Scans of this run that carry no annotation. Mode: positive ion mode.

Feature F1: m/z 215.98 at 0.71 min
strong (>30%): 198.0318 174.8972 187.0650 198.9277 196.9783
medium (5-30%): 170.1186 156.1969 188.0362 174.1112 184.0114 172.0267 171.0269 125.8677 139.1043 189.1677 161.1058 128.0616 167.9963 173.1283 157.0079 154.9257
weak (<5%): 178.9484 127.0841 142.0914 140.9263 169.1772 179.7834 182.9933

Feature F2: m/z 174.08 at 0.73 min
strong (>30%): 155.9933 157.0455
medium (5-30%): 131.9533 132.9837 127.9537 114.1234 146.0421 129.1489 141.9260 129.9981
weak (<5%): 147.0793 98.1299 116.0976 131.0702 125.9699 90.0232 101.9096 109.9094 96.9009 110.9841 84.0079 88.0351 112.9421 114.9840 96.0201 148.9893

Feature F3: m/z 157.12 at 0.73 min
strong (>30%): 139.0171
medium (5-30%): 110.9817 96.9889 114.9642 140.0078 121.0053 116.0031 113.0123 128.9782 124.9521 94.9533 113.9288
weak (<5%): 98.0768 101.0045 93.0040 99.9589

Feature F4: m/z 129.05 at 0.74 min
strong (>30%): 110.8950 82.8964
medium (5-30%): 111.9049 86.8969 101.8815 96.8750 100.9491 87.8624 68.9077 66.9750
weak (<5%): 84.9592 86.0761 70.9156 72.9789

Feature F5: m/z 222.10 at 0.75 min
strong (>30%): 204.0832 147.9478
medium (5-30%): 222.0967 129.9505 115.9834 194.1284 180.0069 207.1496 87.9631 205.0918 161.9115 176.0586 97.9206 143.9649 177.9242
weak (<5%): 190.1670 181.0201 165.1075 203.1392 151.0913 186.0060

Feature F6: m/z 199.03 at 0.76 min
strong (>30%): 180.9687 157.9355
medium (5-30%): 82.9017 107.0642 94.9568 163.1483 96.9809 100.0633 120.9643 69.0125 110.9360 80.9234 93.0215 153.1229 170.9738 156.9568 180.2026 139.0589 125.0929 78.9930 109.0202 113.9744 128.1586 135.0985 71.9851 85.0040 167.1505 139.8634

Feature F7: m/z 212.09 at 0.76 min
strong (>30%): 194.0070 184.0434 170.0072
medium (5-30%): 194.9220 170.8514 166.0954 152.0457 180.0234 153.0329 167.0667 183.0521 124.9649 137.1170 197.1223
weak (<5%): 169.0182 177.0684 181.2157 137.9802 154.0281 165.0082 155.1553 125.8832 113.9594 96.0060 175.8887 193.2316 111.0155 168.1742

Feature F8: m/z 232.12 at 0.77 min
strong (>30%): 214.0634 214.9002 199.9924
medium (5-30%): 204.1903 190.0849 185.9827 168.1077 187.1016 188.0573 138.0564 171.9643 162.1090 174.2126 126.0684 188.8320 205.0378 202.2263 170.0821 148.9677
weak (<5%): 176.0357 128.0536 191.0411 200.8848 161.1385 156.0835 196.1068 178.1274 157.1621

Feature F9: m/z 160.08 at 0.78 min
strong (>30%): 142.0201 114.0458
medium (5-30%): 143.0242 132.0551 118.0064 128.1237 115.9368 97.9633 100.0771 104.0388 83.9914 129.0250
weak (<5%): 139.0868 119.0767 85.9533 97.0409 145.1838 115.0695 111.9941 89.0325 112.8471 130.1462 100.9558 98.9958 75.0846 109.0257

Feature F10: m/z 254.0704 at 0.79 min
strong (>30%): 236.0688 148.0947 235.0542 161.9792
medium (5-30%): 101.9580 196.9543 212.1252 237.1113 87.9789 129.8618 194.0490 213.0143 209.0524 222.1464 179.9842 208.0889 226.0637 211.1260 198.1153 218.1497 152.0393 195.1517 170.0878 225.2379 107.0990 175.8302 95.1017 185.0871

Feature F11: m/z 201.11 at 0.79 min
strong (>30%): 183.0034 128.9333 159.8961
medium (5-30%): 173.0611 158.9998 154.9584 184.0011 111.0244 156.9905 164.9442 141.0052
weak (<5%): 155.9789 145.0140 98.9184 172.1992 142.1337 153.0336 182.0641

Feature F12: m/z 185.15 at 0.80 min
strong (>30%): 167.0253
medium (5-30%): 149.0496 143.8869 141.0390 139.0471 168.0205 143.0155 153.0858 185.1506 125.0767
weak (<5%): 120.9543 158.0067 115.0164 112.9935 110.9203 126.0376 129.0336 127.0443 82.9653 97.0696 100.9460 157.1664 122.9487

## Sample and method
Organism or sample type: Ircinia campana
MS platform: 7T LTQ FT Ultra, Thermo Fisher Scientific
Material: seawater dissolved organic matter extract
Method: reverse phase LC, positive ESI, FT-ICR
Treatment: exhalent seawater
Setting: near-shore hard bottom reef
Data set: MetaboLights MTBLS281 - GNPS Sponge exhalent seawater contains a unique chemical profile of dissolved organic matter
Repository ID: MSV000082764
